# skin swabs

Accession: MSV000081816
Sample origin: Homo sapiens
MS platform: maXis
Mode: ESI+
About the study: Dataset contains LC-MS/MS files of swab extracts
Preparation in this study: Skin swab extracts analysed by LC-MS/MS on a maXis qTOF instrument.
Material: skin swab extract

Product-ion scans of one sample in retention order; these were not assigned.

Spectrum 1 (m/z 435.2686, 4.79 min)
+++ (> 20 %) | 97.134, 99.082, 101.063, 121.047, 139.052, 153.128, 173.114, 191.126, 197.113, 198.182, 203.131, 209.151, 219.161, 220.157, 228.123, 229.123, 229.143, 256.091, 264.151, 265.218, 286.285, 293.103, 313.254, 327.930, 330.260, 344.277, 359.238, 386.274, 389.268, 397.128, 397.196, 415.148, 416.133, 417.263, 433.330
++ (5–20 %) | 221.143

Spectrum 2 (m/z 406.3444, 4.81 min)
+++ (> 20 %) | 300.291, 345.207, 404.299
++ (5–20 %) | 89.062, 93.075, 121.041, 143.107, 145.068, 157.012, 173.081, 190.147, 212.239, 213.168, 226.256, 238.249, 254.226, 255.216, 256.253, 265.234, 269.184, 270.239, 273.177, 280.040, 291.056, 301.296, 314.263, 318.300, 325.212, 329.174, 344.316, 346.206, 346.249, 363.126, 367.191, 396.748, 404.236

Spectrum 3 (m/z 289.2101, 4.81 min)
+++ (> 20 %) | 109.100, 121.061, 173.831, 175.118, 182.004, 187.149, 213.240, 242.246, 243.209, 255.202, 289.208
++ (5–20 %) | 171.109, 173.073

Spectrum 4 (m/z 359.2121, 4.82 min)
+++ (> 20 %) | 341.210, 357.203, 359.216
++ (5–20 %) | 105.070, 159.117, 181.110, 209.026, 219.103, 240.232, 255.228, 267.169, 272.209, 273.225, 280.212, 284.082, 299.163, 301.222, 317.171, 320.232, 323.195, 337.105, 343.256, 357.163, 357.261
+ (≤ 5 %) | 297.217, 305.213, 334.273

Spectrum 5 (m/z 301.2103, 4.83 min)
+++ (> 20 %) | 133.100, 141.068, 158.112, 159.118, 170.012, 171.116, 197.117, 200.078, 206.110, 239.242, 240.233, 247.212, 255.210, 273.214, 282.182, 284.201, 301.212
++ (5–20 %) | 216.144, 241.224, 299.183
+ (≤ 5 %) | 188.771

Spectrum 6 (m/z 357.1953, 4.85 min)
+++ (> 20 %) | 127.073, 171.113, 215.138, 240.231, 254.248, 255.212, 274.103, 274.226, 317.175, 331.213, 336.240, 339.253, 355.159, 355.185
++ (5–20 %) | 140.142, 340.010

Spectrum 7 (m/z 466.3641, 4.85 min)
+++ (> 20 %) | 88.084, 101.060, 143.075, 145.085, 151.114, 151.982, 159.105, 177.112, 202.071, 217.150, 238.252, 256.194, 272.200, 274.156, 275.187, 286.271, 289.155, 309.184, 323.198, 328.215, 330.297, 357.707, 367.098, 374.326, 384.212, 412.265, 427.169, 430.327, 433.126, 443.125, 445.169, 458.736, 463.799, 464.249, 464.309, 464.362

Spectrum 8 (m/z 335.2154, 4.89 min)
+++ (> 20 %) | 113.097, 185.132, 253.196, 271.206, 273.222, 289.217, 307.225, 317.210
++ (5–20 %) | 105.073, 109.102, 145.100, 147.116, 161.129, 169.105, 171.113, 173.131, 175.148, 183.121, 187.152, 197.131, 198.132, 200.152, 201.165, 203.143, 231.133, 243.209, 245.224, 254.206, 261.223, 272.209, 290.221, 299.200, 318.214, 319.224, 333.211, 333.242

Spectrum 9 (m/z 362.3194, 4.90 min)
+++ (> 20 %) | 212.237
++ (5–20 %) | 213.245, 253.263
+ (≤ 5 %) | 168.089, 201.096, 226.228, 242.238, 266.244, 274.216, 289.164, 317.216, 344.153, 345.190, 347.222, 360.229, 360.286, 360.751

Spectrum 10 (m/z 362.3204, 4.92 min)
+++ (> 20 %) | 186.011, 210.167, 212.236, 219.100, 228.896, 241.115, 299.197, 326.089, 360.223, 360.277
++ (5–20 %) | 183.178, 213.244, 218.754, 226.218, 253.195, 256.243, 314.133, 319.227, 323.234, 334.298, 343.217, 346.256, 348.988
+ (≤ 5 %) | 322.010

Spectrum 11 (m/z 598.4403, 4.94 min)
+++ (> 20 %) | 110.037, 133.089, 167.089, 206.065, 212.151, 228.110, 265.180, 270.233, 299.203, 301.241, 302.186, 325.111, 369.100, 374.327, 441.066, 495.126, 499.294, 517.159, 596.437
++ (5–20 %) | 130.087, 156.981, 161.113, 171.114, 171.141, 204.060, 238.143, 295.139, 325.228, 405.672, 427.317, 441.283, 551.438, 560.289, 569.319, 580.457, 596.352

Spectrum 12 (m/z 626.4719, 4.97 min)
+++ (> 20 %) | 388.337, 626.478
++ (5–20 %) | 87.045, 90.061, 131.068, 133.088, 157.123, 177.111, 205.171, 206.055, 207.101, 217.124, 221.141, 241.173, 256.263, 265.163, 281.122, 293.202, 314.210, 335.119, 355.033, 365.167, 367.187, 375.222, 432.360, 441.296, 446.141, 451.758, 465.274, 472.676, 473.143, 477.396, 500.384, 610.339, 623.037, 624.396
